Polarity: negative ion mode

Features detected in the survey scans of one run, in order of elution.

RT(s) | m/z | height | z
1009 | 691.531 | 2.9e1 | -
1009 | 925.213 | 2.6e1 | -
1009 | 466.352 | 1.3e1 | -
1009 | 407.273 | 1.2e1 | -
1009 | 126.935 | 4.1e0 | -
1010 | 639.479 | 3.0e1 | -
1010 | 684.512 | 2.3e1 | -
1011 | 764.563 | 3.6e1 | -
1011 | 406.269 | 3.0e1 | -
1011 | 118.900 | 1.2e1 | -
1011 | 239.057 | 5.1e0 | -
1011 | 667.500 | 2.1e1 | -
1011 | 293.184 | 1.9e1 | -
1011 | 383.186 | 1.9e1 | -
1011 | 653.502 | 1.7e1 | -
1011 | 637.137 | 1.3e1 | -
1011 | 132.867 | 6.2e0 | -
1012 | 801.500 | 4.1e0 | -
1012 | 637.471 | 4.1e0 | -
1012 | 135.894 | 2.1e1 | -
1013 | 197.854 | 1.3e1 | -
1014 | 339.204 | 1.1e1 | -
1014 | 573.421 | 1.1e1 | -
1015 | 439.355 | 3.4e1 | -
1015 | 685.497 | 1.9e1 | -
1015 | 807.637 | 1.5e1 | -
1015 | 714.506 | 1.3e1 | -
1015 | 406.274 | 2.3e1 | -
1015 | 125.927 | 1.6e1 | -
1015 | 132.900 | 9.1e0 | -
1015 | 132.924 | 7.6e0 | -
1017 | 452.329 | 2.4e1 | -
1018 | 817.406 | 3.0e1 | -
1018 | 955.553 | 1.4e1 | -
1018 | 1385.784 | 1.0e1 | -
1019 | 820.464 | 3.5e1 | -
1019 | 859.486 | 3.4e1 | -
1019 | 1337.986 | 4.1e0 | -
1019 | 695.401 | 4.1e1 | -
1019 | 182.984 | 1.3e1 | -
